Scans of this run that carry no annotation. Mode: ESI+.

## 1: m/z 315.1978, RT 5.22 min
Peak|mz|relative abundance
1|299.198|1000
2|313.169|924
3|229.078|826
4|235.134|620
5|308.170|533
6|130.072|522
7|147.013|478
8|267.165|478
9|223.130|446
10|167.086|435
11|211.058|435
12|254.142|435
13|175.109|424
14|97.066|413
15|261.821|413
16|277.215|413
17|132.047|391
18|156.072|391

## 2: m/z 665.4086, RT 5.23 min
Peak|mz|relative abundance
1|355.184|1000
2|356.189|376
3|268.142|201
4|337.170|182
5|229.082|162
6|309.199|137
7|378.234|109
8|173.058|105
9|217.086|101
10|285.139|97
11|353.163|97
12|375.210|94
13|333.200|92
14|269.134|89
15|313.173|88
16|376.228|84
17|331.152|77
18|428.164|76

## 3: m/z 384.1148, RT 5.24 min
Peak|mz|relative abundance
1|384.110|1000
2|309.204|550
3|149.092|151
4|195.138|110
5|144.105|102
6|299.169|102
7|166.056|98
8|291.192|98
9|321.154|98
10|264.047|93
11|205.189|91
12|268.060|91
13|211.067|89
14|167.045|85
15|185.127|85
16|231.090|85
17|259.042|85
18|136.115|83

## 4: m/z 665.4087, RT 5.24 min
Peak|mz|relative abundance
1|355.184|1000
2|309.204|339
3|333.198|210
4|356.190|208
5|337.171|172
6|173.054|168
7|187.072|162
8|207.098|148
9|375.215|143
10|267.141|137
11|229.081|135
12|231.094|125
13|357.217|118
14|205.124|114
15|268.139|114
16|663.368|114
17|454.222|112
18|338.179|108

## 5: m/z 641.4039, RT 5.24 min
Peak|mz|relative abundance
1|333.203|1000
2|334.206|233
3|207.100|190
4|355.186|149
5|287.159|126
6|331.188|118
7|247.160|74
8|315.192|73
9|246.159|72
10|229.081|60
11|267.136|60
12|375.212|55
13|338.181|54
14|206.125|52
15|356.187|49
16|173.092|47
17|349.176|46
18|205.122|43

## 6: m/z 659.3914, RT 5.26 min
Peak|mz|relative abundance
1|349.167|1000
2|367.177|486
3|331.158|450
4|393.223|335
5|297.134|332
6|375.214|330
7|350.170|303
8|291.126|244
9|292.195|214
10|337.178|199
11|364.124|185
12|279.127|179
13|291.192|179
14|269.068|175
15|309.137|163
16|347.143|163
17|315.192|162
18|332.162|161

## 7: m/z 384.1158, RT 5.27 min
Peak|mz|relative abundance
1|384.111|1000
2|166.046|279
3|309.205|220
4|207.099|136
5|337.182|40
6|167.053|38
7|339.239|36
8|233.186|35
9|342.001|34
10|209.134|33
11|245.080|33
12|297.183|33
13|329.193|33
14|325.167|32
15|333.159|32
16|291.223|31
17|358.132|31
18|235.126|31

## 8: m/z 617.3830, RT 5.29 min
Peak|mz|relative abundance
1|333.203|1000
2|309.202|804
3|207.099|517
4|315.192|211
5|334.206|192
6|287.159|172
7|310.210|160
8|349.172|101
9|316.199|92
10|247.127|72
11|206.124|72
12|331.153|56
13|332.157|54
14|223.133|49
15|275.160|48
16|335.204|47
17|229.077|46
18|331.178|45

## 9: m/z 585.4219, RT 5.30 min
Peak|mz|relative abundance
1|275.200|1000
2|585.417|662
3|315.194|449
4|293.211|364
5|291.195|284
6|105.071|232
7|219.175|230
8|276.204|225
9|257.195|188
10|317.207|161
11|121.103|150
12|273.186|148
13|185.135|142
14|568.406|140
15|355.270|139
16|316.195|132
17|331.160|130
18|137.098|129

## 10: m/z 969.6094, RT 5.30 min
Peak|mz|relative abundance
1|349.169|1000
2|331.159|662
3|291.126|292
4|350.172|257
5|367.179|212
6|355.184|190
7|229.077|168
8|641.373|162
9|269.104|150
10|332.162|140
11|241.075|116
12|517.286|106
13|309.138|100
14|583.329|94
15|623.358|88
16|337.174|82
17|368.181|81
18|657.369|80

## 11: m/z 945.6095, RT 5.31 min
Peak|mz|relative abundance
1|349.168|1000
2|331.158|952
3|367.179|338
4|229.076|306
5|350.173|289
6|291.126|269
7|307.160|242
8|211.063|233
9|325.166|217
10|635.383|209
11|309.135|207
12|365.164|184
13|269.105|171
14|332.163|171
15|223.063|159
16|641.389|154
17|383.179|152
18|503.272|144

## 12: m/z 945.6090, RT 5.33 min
Peak|mz|relative abundance
1|349.169|1000
2|331.159|766
3|269.106|449
4|367.181|369
5|291.128|296
6|229.077|293
7|211.062|226
8|251.095|219
9|309.135|212
10|223.065|211
11|241.075|196
12|503.263|191
13|355.186|189
14|287.120|183
15|347.168|180
16|423.204|176
17|325.170|164
18|641.374|162

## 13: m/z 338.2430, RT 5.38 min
Peak|mz|relative abundance
1|338.239|1000
2|336.248|494
3|269.107|447
4|323.201|436
5|221.155|303
6|313.063|277
7|132.084|271
8|231.178|271
9|221.016|266
10|182.104|260
11|193.125|260
12|312.099|255
13|173.124|250
14|268.132|250
15|121.105|245
16|133.060|234
17|208.097|234
18|252.135|234

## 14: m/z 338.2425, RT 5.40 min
Peak|mz|relative abundance
1|338.242|1000
2|336.247|498
3|250.151|292
4|269.125|292
5|145.107|287
6|227.186|272
7|323.200|262
8|249.131|251
9|193.053|241
10|157.104|226
11|278.055|226
12|317.211|226
13|152.110|221
14|167.037|221
15|107.083|210
16|207.103|210
17|174.002|205
18|335.218|205

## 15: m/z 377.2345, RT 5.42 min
Peak|mz|relative abundance
1|377.230|1000
2|375.217|162
3|375.287|137
4|235.125|107
5|249.144|91
6|288.169|85
7|337.179|79
8|301.167|70
9|299.163|68
10|301.215|55
11|331.181|55
12|334.238|54
13|127.053|53
14|201.088|51
15|179.125|50
16|363.129|50
17|175.146|49
18|350.175|49

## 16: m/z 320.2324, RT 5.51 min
Peak|mz|relative abundance
1|320.228|1000
2|318.233|363
3|277.175|313
4|135.081|257
5|137.057|216
6|233.232|202
7|147.119|170
8|215.130|170
9|276.242|161
10|132.957|155
11|229.071|155
12|193.944|152
13|185.157|146
14|105.070|143
15|303.166|143
16|180.141|140
17|235.037|140
18|171.030|137

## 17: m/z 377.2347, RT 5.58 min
Peak|mz|relative abundance
1|375.249|1000
2|375.211|869
3|375.285|444
4|361.182|210
5|329.169|204
6|131.089|194
7|157.074|164
8|326.102|164
9|107.021|155
10|147.044|155
11|158.082|155
12|228.084|155
13|137.097|152
14|193.117|143
15|201.096|143
16|281.112|143
17|112.076|140
18|188.080|140

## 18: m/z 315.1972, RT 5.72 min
Peak|mz|relative abundance
1|299.197|1000
2|279.223|599
3|171.118|483
4|163.116|469
5|158.115|395
6|197.134|388
7|123.081|381
8|215.029|381
9|164.110|374
10|141.065|361
11|281.188|361
12|95.089|347
13|145.101|340
14|209.134|340
15|95.051|333
16|133.103|333
17|153.066|333
18|181.096|333

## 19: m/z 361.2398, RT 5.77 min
Peak|mz|relative abundance
1|359.218|1000
2|361.236|948
3|359.306|246
4|149.107|107
5|232.078|99
6|341.222|72
7|317.188|70
8|359.350|63
9|159.096|62
10|149.137|61
11|281.153|61
12|98.061|58
13|232.105|57
14|132.091|55
15|144.086|55
16|147.088|55
17|202.168|54
18|292.001|53

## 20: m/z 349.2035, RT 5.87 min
Peak|mz|relative abundance
1|349.198|1000
2|347.221|271
3|329.200|98
4|136.057|90
5|237.133|84
6|347.172|80
7|293.206|78
8|191.006|74
9|244.025|74
10|307.974|74
11|87.888|69
12|120.158|66
13|161.133|66
14|332.150|63
15|258.729|60
16|156.892|59
17|249.101|56
18|324.157|56

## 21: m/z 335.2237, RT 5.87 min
Peak|mz|relative abundance
1|206.129|1000
2|135.080|286
3|247.134|233
4|292.229|177
5|333.206|128
6|161.095|101
7|207.133|101
8|239.088|101
9|261.077|99
10|287.159|99
11|313.725|99
12|317.226|99
13|178.093|93
14|274.175|93
15|175.106|91
16|235.162|89
17|281.116|89
18|294.240|89

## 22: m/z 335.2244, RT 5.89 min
Peak|mz|relative abundance
1|206.127|1000
2|135.079|237
3|335.221|219
4|247.133|104
5|207.132|76
6|223.127|68
7|207.097|60
8|175.115|58
9|234.156|43
10|167.066|42
11|238.114|39
12|333.200|39
13|211.111|37
14|191.119|36
15|249.943|35
16|319.210|34
17|206.758|33
18|248.140|31

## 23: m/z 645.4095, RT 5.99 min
Peak|mz|relative abundance
1|335.220|1000
2|247.130|549
3|317.208|303
4|207.098|200
5|336.222|114
6|351.182|106
7|318.215|88
8|333.170|84
9|264.136|74
10|208.098|72
11|195.097|70
12|645.413|63
13|319.218|55
14|175.107|45
15|248.131|43
16|178.968|40
17|206.130|40
18|609.361|40

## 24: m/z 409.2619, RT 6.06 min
Peak|mz|relative abundance
1|409.256|1000
2|211.094|226
3|391.237|109
4|335.222|106
5|229.077|101
6|407.229|93
7|323.178|80
8|317.207|77
9|305.183|68
10|329.173|66
11|395.349|65
12|94.987|64
13|381.009|64
14|343.139|61
15|136.931|59
16|157.019|58
17|221.153|58
18|286.049|58

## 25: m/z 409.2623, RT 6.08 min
Peak|mz|relative abundance
1|211.095|1000
2|212.099|376
3|407.242|350
4|207.098|320
5|407.276|261
6|341.175|244
7|345.244|239
8|391.246|222
9|385.017|218
10|300.683|205
11|319.218|201
12|132.077|192
13|344.239|192
14|370.887|192
15|279.234|184
16|371.156|179
17|383.172|179
18|193.082|171

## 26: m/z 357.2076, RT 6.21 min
Peak|mz|relative abundance
1|220.930|1000
2|279.194|842
3|268.154|803
4|321.249|803
5|317.702|763
6|195.105|750
7|174.136|697
8|207.113|697
9|256.133|697
10|265.142|697
11|276.207|697
12|149.135|684
13|317.192|684
14|151.056|671
15|219.094|671
16|239.184|671
17|133.102|645
18|179.154|645

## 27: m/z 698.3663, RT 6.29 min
Peak|mz|relative abundance
1|361.234|1000
2|362.242|229
3|333.192|119
4|377.274|99
5|362.301|91
6|226.105|89
7|369.226|89
8|348.284|87
9|384.233|86
10|149.025|84
11|321.244|82
12|361.280|80
13|605.119|80
14|178.050|79
15|359.222|79
16|376.308|79
17|572.008|79
18|695.908|79

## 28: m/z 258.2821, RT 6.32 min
Peak|mz|relative abundance
1|258.279|1000
2|256.299|388
3|143.085|79
4|145.104|74
5|224.154|74
6|172.041|71
7|131.009|69
8|223.232|69
9|252.954|69
10|248.090|68
11|111.090|66
12|188.981|64
13|213.119|64
14|256.261|63
15|232.928|61
16|150.131|60
17|225.097|60
18|129.003|58

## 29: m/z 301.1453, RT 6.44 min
Peak|mz|relative abundance
1|201.129|1000
2|160.989|983
3|273.157|966
4|239.122|932
5|60.065|915
6|299.310|898
7|283.210|881
8|277.159|830
9|133.101|814
10|118.074|780
11|135.116|780
12|145.103|780
13|119.046|762
14|125.099|762
15|282.245|762
16|123.110|746
17|139.080|746
18|203.102|746

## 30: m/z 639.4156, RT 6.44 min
Peak|mz|relative abundance
1|639.406|1000
2|361.237|387
3|363.245|266
4|301.137|117
5|321.232|98
6|359.224|92
7|362.232|88
8|364.254|85
9|275.205|82
10|567.157|74
11|272.083|72
12|201.155|66
13|385.236|62
14|511.160|62
15|303.147|61
16|637.409|61
17|377.258|58
18|499.105|58

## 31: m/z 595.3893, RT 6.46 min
Peak|mz|relative abundance
1|595.382|1000
2|177.066|69
3|92.107|68
4|409.067|66
5|155.062|63
6|207.004|63
7|279.204|62
8|217.189|60
9|456.878|59
10|163.150|56
11|266.121|56
12|422.169|55
13|521.195|55
14|321.247|54
15|576.352|54
16|251.162|52
17|200.107|51
18|230.105|51

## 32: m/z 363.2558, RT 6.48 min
Peak|mz|relative abundance
1|363.251|1000
2|361.234|406
3|315.193|48
4|274.192|29
5|189.100|12
6|276.202|12
7|352.251|12
8|158.965|12
9|331.212|12
10|307.220|11
11|302.221|11
12|307.015|11
13|317.247|11
14|259.142|11
15|266.155|11
16|322.651|11
17|357.105|11
18|163.097|10

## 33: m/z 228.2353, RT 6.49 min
Peak|mz|relative abundance
1|195.113|1000
2|195.072|850
3|157.019|570
4|193.061|510
5|184.937|500
6|152.004|490
7|172.034|480
8|155.112|440
9|199.179|430
10|166.082|420
11|213.050|420
12|160.982|380
13|201.054|350
14|209.080|310

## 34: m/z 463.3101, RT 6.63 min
Peak|mz|relative abundance
1|463.303|1000
2|304.234|38
3|377.194|25
4|157.084|24
5|394.246|24
6|291.209|20
7|337.150|20
8|156.075|19
9|262.140|19
10|319.224|19
11|202.051|18
12|387.870|18
13|167.107|17
14|289.073|17
15|162.095|17
16|218.081|17
17|348.250|17
18|279.055|17

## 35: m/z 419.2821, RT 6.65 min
Peak|mz|relative abundance
1|419.277|1000
2|293.135|52
3|109.109|41
4|199.098|36
5|291.108|33
6|403.172|33
7|295.139|32
8|382.013|32
9|359.212|31
10|198.040|30
11|369.008|30
12|142.060|29
13|145.939|29
14|229.079|29
15|320.228|28
16|338.241|27
17|347.849|27
18|385.240|27

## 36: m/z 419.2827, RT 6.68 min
Peak|mz|relative abundance
1|419.277|1000
2|293.136|86
3|371.221|68
4|291.270|55
5|233.125|53
6|372.203|51
7|342.205|46
8|333.154|45
9|359.225|45
10|229.076|44
11|233.040|44
12|354.201|44
13|256.040|41
14|320.233|41
15|339.206|41
16|353.200|41
17|309.128|39
18|381.281|38

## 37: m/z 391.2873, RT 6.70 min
Peak|mz|relative abundance
1|353.201|1000
2|155.055|948
3|257.153|879
4|284.910|879
5|142.985|844
6|202.932|810
7|277.209|793
8|279.201|775
9|349.183|758
10|141.073|741
11|347.192|724
12|350.814|707
13|389.256|707
14|354.772|655
15|348.254|638
16|352.149|638
17|291.203|620
18|351.172|620

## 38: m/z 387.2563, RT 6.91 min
Peak|mz|relative abundance
1|385.293|1000
2|385.179|845
3|385.239|673
4|345.235|627
5|201.085|545
6|186.922|500
7|216.919|473
8|274.841|473
9|131.091|418
10|154.067|409
11|299.159|400
12|346.241|400
13|222.908|391
14|275.918|391
15|344.660|382
16|357.230|382
17|358.912|373
18|133.097|354

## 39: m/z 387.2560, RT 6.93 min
Peak|mz|relative abundance
1|387.252|1000
2|385.297|587
3|385.236|370
4|385.173|267
5|347.126|217
6|177.934|178
7|365.039|174
8|321.094|171
9|325.381|171
10|169.003|160
11|171.064|160
12|343.111|157
13|345.241|157
14|206.112|153
15|178.101|149
16|325.708|149
17|159.073|146
18|236.119|142

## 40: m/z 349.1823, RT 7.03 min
Peak|mz|relative abundance
1|349.177|1000
2|235.126|99
3|207.139|87
4|347.333|84
5|194.113|81
6|207.096|71
7|227.177|68
8|256.875|68
9|282.917|67
10|261.142|64
11|244.221|63
12|203.034|61
13|347.182|61
14|347.259|61
15|247.204|59
16|231.042|57
17|330.791|57
18|147.081|56

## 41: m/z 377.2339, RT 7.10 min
Peak|mz|relative abundance
1|377.230|1000
2|375.289|284
3|375.249|146
4|267.192|113
5|264.931|107
6|195.041|86
7|375.207|81
8|299.208|80
9|253.109|74
10|351.877|74
11|214.887|72
12|226.823|69
13|266.216|67
14|131.086|64
15|333.163|64
16|116.051|63
17|246.144|63
18|299.914|63

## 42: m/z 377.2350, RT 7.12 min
Peak|mz|relative abundance
1|375.288|1000
2|375.175|405
3|375.244|399
4|107.966|367
5|317.232|367
6|313.204|317
7|279.167|298
8|248.166|291
9|123.084|279
10|292.900|272
11|297.245|272
12|116.062|266
13|314.883|266
14|355.129|260
15|109.077|253
16|196.079|247
17|314.932|247
18|335.219|234

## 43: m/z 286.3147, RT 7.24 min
Peak|mz|relative abundance
1|286.311|1000
2|284.332|303
3|141.163|94
4|241.164|92
5|113.061|88
6|230.130|86
7|269.300|85
8|246.182|79
9|172.115|75
10|220.939|75
11|270.232|75
12|148.938|74

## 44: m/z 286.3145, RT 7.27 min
Peak|mz|relative abundance
1|286.311|1000
2|284.331|262
3|124.087|69
4|220.935|66
5|284.292|63
6|233.910|57
7|96.063|54
8|132.987|53
9|175.020|50
10|185.082|48
11|192.901|48
12|192.100|46
13|163.112|45
14|121.103|44
15|226.934|44
16|238.000|44
17|269.310|41
18|111.122|40

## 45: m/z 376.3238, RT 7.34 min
Peak|mz|relative abundance
1|376.318|1000
2|219.176|21
3|273.224|20
4|345.034|19
5|235.129|19
6|306.899|18
7|374.202|18
8|331.150|18
9|297.262|17
10|325.197|17
11|225.136|17
12|317.967|17
13|267.152|17
14|298.162|17
15|374.295|17
16|196.135|16
17|223.122|15
18|151.108|15

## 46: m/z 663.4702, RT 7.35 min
Peak|mz|relative abundance
1|663.462|1000
2|226.959|124
3|376.310|108
4|251.103|105
5|645.203|99
6|435.282|91
7|424.351|84
8|305.204|82
9|163.107|78
10|233.074|78
11|291.159|76
12|311.948|76
13|566.353|74
14|661.435|70
15|391.290|59

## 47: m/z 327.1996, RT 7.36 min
Peak|mz|relative abundance
1|327.197|1000
2|286.309|133
3|185.082|94
4|289.157|94
5|131.084|93
6|121.103|91
7|285.279|91
8|155.181|82
9|297.173|82
10|288.157|78
11|242.923|73
12|298.674|73
13|117.091|71
14|307.273|69
15|310.280|69
16|281.133|68
17|107.970|66
18|202.958|66

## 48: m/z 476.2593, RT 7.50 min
Peak|mz|relative abundance
1|476.256|1000
2|235.172|102
3|420.172|102
4|473.346|97
5|151.117|93
6|170.040|90
7|376.312|90
8|456.840|90
9|158.963|86
10|207.115|86
11|235.208|86
12|439.686|84
13|145.063|80
14|357.278|80
15|306.255|77
16|401.264|75
17|209.068|71
18|362.246|71

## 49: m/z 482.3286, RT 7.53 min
Peak|mz|relative abundance
1|268.130|1000
2|282.145|445
3|239.127|218
4|283.151|211
5|300.151|135
6|465.377|133
7|240.127|121
8|464.314|116
9|284.151|95
10|269.143|92
11|342.908|92
12|419.250|92
13|284.184|90
14|480.290|86
15|148.077|85
16|398.267|85
17|396.890|81
18|252.129|80

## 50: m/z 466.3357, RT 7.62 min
Peak|mz|relative abundance
1|265.064|1000
2|133.088|981
3|464.194|833
4|447.284|778
5|119.048|759
6|282.138|759
7|135.047|741
8|392.314|722
9|449.159|722
10|227.027|704
11|463.131|704
12|431.783|685
13|223.059|667
14|263.188|667
15|340.060|667
16|322.203|648
17|464.309|481

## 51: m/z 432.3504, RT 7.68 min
Peak|mz|relative abundance
1|432.344|1000
2|323.193|135
3|429.326|74
4|226.955|68
5|374.164|67
6|335.197|63
7|104.974|62
8|383.215|60
9|370.232|59
10|282.700|58
11|430.282|57
12|364.195|53
13|385.224|49
14|207.099|47
15|400.287|47
16|324.204|46
17|429.933|46
18|430.252|41

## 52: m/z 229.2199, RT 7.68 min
Peak|mz|relative abundance
1|229.216|1000
2|103.075|161
3|191.178|134
4|153.124|103
5|117.092|96
6|129.105|84
7|199.126|84
8|95.083|79
9|105.072|73
10|143.969|73
11|125.093|66
12|143.106|66
13|193.168|65
14|176.122|62
15|187.167|61
16|149.130|58
17|167.143|57
18|109.104|56

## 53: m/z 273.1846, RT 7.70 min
Peak|mz|relative abundance
1|273.181|1000
2|230.221|264
3|229.216|200
4|212.207|108
5|231.224|107
6|247.234|96
7|211.210|67
8|162.145|47
9|110.102|47
10|159.093|45
11|248.225|45
12|249.226|44
13|140.141|43
14|245.158|43
15|267.165|41
16|239.951|38
17|124.118|36
18|188.176|36

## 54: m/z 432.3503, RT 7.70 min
Peak|mz|relative abundance
1|432.345|1000
2|368.259|99
3|228.965|97
4|249.151|97
5|275.204|87
6|133.067|80
7|413.305|76
8|179.106|74
9|207.098|74
10|324.322|74
11|352.138|73
12|226.946|69
13|370.140|69
14|374.164|69
15|317.172|67
16|430.279|63

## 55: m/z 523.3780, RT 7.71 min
Peak|mz|relative abundance
1|273.180|1000
2|274.184|220
3|291.192|41
4|310.277|34
5|275.198|32
6|239.162|31
7|292.267|30
8|347.263|27
9|475.380|27
10|501.407|27
11|521.329|25
12|282.693|24
13|173.095|23
14|220.877|23
15|273.079|23
16|429.347|23
17|176.928|22
18|297.192|22

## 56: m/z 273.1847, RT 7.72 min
Peak|mz|relative abundance
1|230.219|1000
2|229.216|411
3|212.209|275
4|248.229|232
5|231.222|143
6|137.133|116
7|211.206|99
8|250.907|99
9|123.115|88
10|139.113|86
11|188.170|84
12|104.083|83
13|103.072|76
14|107.087|72
15|118.093|72
16|154.166|72
17|168.184|72
18|230.117|72

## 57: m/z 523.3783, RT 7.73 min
Peak|mz|relative abundance
1|273.180|1000
2|523.372|604
3|274.183|246
4|314.201|48
5|207.103|31
6|180.072|29
7|455.267|28
8|183.992|27
9|263.130|27
10|409.667|27
11|275.183|26
12|518.445|25
13|277.172|25
14|251.175|24
15|227.031|24
16|315.201|24
17|280.256|23
18|326.314|23

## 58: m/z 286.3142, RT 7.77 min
Peak|mz|relative abundance
1|286.310|1000
2|267.162|177
3|229.216|106
4|284.293|95
5|284.329|81
6|262.030|64
7|127.151|60
8|203.917|60
9|266.843|59
10|207.856|55
11|198.119|54
12|266.203|54
13|223.208|53
14|266.297|53
15|132.089|52
16|267.197|52
17|275.204|49
18|214.044|48

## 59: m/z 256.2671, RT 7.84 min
Peak|mz|relative abundance
1|256.264|1000
2|102.091|52
3|131.979|41
4|141.092|28
5|97.062|26
6|116.105|26
7|119.083|25
8|165.167|25
9|226.940|24
10|137.963|23
11|221.146|23
12|139.115|21
13|163.150|21
14|254.073|21
15|158.925|20
16|241.053|20
17|133.098|17

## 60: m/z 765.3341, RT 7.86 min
Peak|mz|relative abundance
1|763.323|1000
2|765.323|979
3|651.242|389
4|650.243|369
5|652.236|328
6|208.095|167
7|582.225|140
8|226.952|112
9|311.161|94
10|287.796|89
11|679.251|85
12|747.925|85
13|285.181|80
14|494.192|80
15|518.144|80
16|542.486|80
17|678.269|80
18|268.168|79

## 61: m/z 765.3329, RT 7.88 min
Peak|mz|relative abundance
1|765.323|1000
2|763.323|562
3|650.241|228
4|652.239|147
5|653.241|141
6|564.163|134
7|651.244|109
8|567.175|105
9|566.167|93
10|677.235|83
11|208.095|82
12|354.053|66
13|355.048|66
14|495.373|65
15|565.165|65
16|678.264|59
17|472.088|57
18|273.182|56

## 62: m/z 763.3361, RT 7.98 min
Peak|mz|relative abundance
1|652.238|1000
2|651.241|858
3|650.240|692
4|352.055|636
5|354.051|623
6|564.169|586
7|208.096|500
8|653.235|488
9|679.293|438
10|321.174|401
11|566.162|395
12|735.328|352
13|678.271|339
14|224.089|327
15|299.195|327
16|334.112|327
17|246.113|315
18|324.096|302

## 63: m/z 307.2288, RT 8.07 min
Peak|mz|relative abundance
1|305.158|1000
2|253.901|524
3|263.152|476
4|257.197|457
5|267.169|457
6|267.930|457
7|289.184|448
8|259.126|438
9|273.254|429
10|303.177|429
11|227.105|419
12|135.061|410
13|176.146|381
14|213.180|381
15|226.104|362
16|161.128|353
17|275.703|353
18|198.853|333

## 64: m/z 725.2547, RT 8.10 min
Peak|mz|relative abundance
1|287.123|1000
2|725.247|432
3|241.119|385
4|723.241|322
5|128.072|225
6|507.189|185
7|288.130|177
8|505.185|166
9|721.493|163
10|269.115|99
11|270.120|99
12|242.117|96
13|461.185|79
14|509.198|75
15|722.396|74
16|505.238|72
17|363.242|71
18|146.117|68

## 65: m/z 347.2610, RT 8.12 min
Peak|mz|relative abundance
1|315.229|1000
2|316.233|217
3|345.237|185
4|317.236|72
5|194.119|52
6|312.377|50
7|141.099|49
8|311.196|49
9|287.084|48
10|327.163|46
11|345.182|45
12|226.844|43
13|318.119|42
14|152.953|41
15|316.190|41
16|301.235|40
17|285.178|39
18|303.185|38

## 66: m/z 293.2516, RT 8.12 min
Peak|mz|relative abundance
1|233.225|1000
2|275.238|785
3|195.139|753
4|149.097|519
5|167.106|441
6|153.093|322
7|107.084|314
8|181.122|314
9|163.111|255
10|257.225|231
11|109.099|191
12|187.145|184
13|49.034|173
14|121.105|170
15|145.107|157
16|169.114|157
17|177.126|152
18|96.882|149

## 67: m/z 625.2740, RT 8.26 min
Peak|mz|relative abundance
1|625.265|1000
2|538.260|207
3|452.214|154
4|493.263|134
5|565.238|125
6|494.264|97
7|466.225|95
8|313.235|85
9|534.257|85
10|288.941|83
11|451.212|78
12|537.253|78
13|297.183|74
14|263.117|68
15|349.202|65
16|447.225|65
17|178.082|61
18|317.207|61

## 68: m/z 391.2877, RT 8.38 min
Peak|mz|relative abundance
1|389.259|1000
2|325.214|855
3|352.852|608
4|133.085|598
5|179.074|598
6|388.386|598
7|235.080|546
8|294.168|515
9|389.219|495
10|285.168|485
11|262.172|464
12|278.064|454
13|329.139|443
14|371.769|443
15|296.336|433
16|360.263|423
17|362.836|402
18|192.995|392

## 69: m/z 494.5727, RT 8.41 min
Peak|mz|relative abundance
1|288.925|1000
2|356.899|574
3|492.794|496
4|251.169|487
5|275.214|487
6|445.669|400
7|472.736|400
8|226.955|383
9|356.262|383
10|409.172|383
11|469.833|374
12|311.217|365
13|448.181|365
14|239.242|339
15|449.299|322
16|479.921|322
17|220.933|313
18|415.339|313

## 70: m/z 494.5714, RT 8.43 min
Peak|mz|relative abundance
1|494.567|1000
2|288.926|76
3|378.233|74
4|475.957|64
5|268.145|56
6|438.868|54
7|270.857|51
8|139.075|49
9|294.209|46
10|492.296|46
11|364.096|44
12|381.301|43
13|424.881|43
14|220.932|42
15|373.722|42
16|219.138|41
17|401.858|41
18|226.960|40

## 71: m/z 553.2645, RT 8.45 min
Peak|mz|relative abundance
1|332.905|1000
2|340.292|944
3|519.329|907
4|498.902|870
5|281.176|833
6|325.211|759
7|209.111|740
8|349.250|740
9|351.205|740
10|481.025|740
11|420.918|722
12|500.267|722
13|203.188|685
14|421.208|685
15|219.056|666
16|465.357|666
17|477.326|666
18|214.091|648

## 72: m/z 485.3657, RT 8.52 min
Peak|mz|relative abundance
1|485.360|1000
2|232.133|62
3|220.936|60
4|368.305|55
5|482.808|53
6|420.359|52
7|482.340|47
8|351.694|45
9|419.250|45
10|452.791|45
11|482.292|44
12|227.078|43
13|407.319|43
14|465.319|42
15|483.438|41
16|376.281|40
17|352.886|38
18|359.244|38

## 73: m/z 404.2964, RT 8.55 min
Peak|mz|relative abundance
1|404.293|1000
2|268.957|115
3|285.343|107
4|195.122|96
5|320.203|96
6|270.975|94
7|366.238|92
8|133.978|88
9|383.418|88
10|262.878|86
11|402.322|86
12|305.249|84
13|279.084|80
14|358.102|76
15|271.109|73
16|337.215|73
17|348.035|73
18|389.279|73

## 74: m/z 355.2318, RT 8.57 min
Peak|mz|relative abundance
1|355.228|1000
2|353.267|122
3|220.934|115
4|331.300|112
5|313.292|110
6|314.297|107
7|288.924|101
8|151.149|79
9|179.189|75
10|249.192|75
11|278.038|66
12|335.077|65
13|277.172|60
14|289.940|59
15|123.111|57
16|267.126|57
17|322.189|57
18|349.309|57

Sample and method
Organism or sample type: Cyanobacteria
Acquired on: maXis
Preparation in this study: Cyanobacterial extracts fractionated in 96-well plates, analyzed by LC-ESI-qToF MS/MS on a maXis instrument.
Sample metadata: method: LC-ESI-qToF MS/MS, maXis
Project: Cyanobacteria
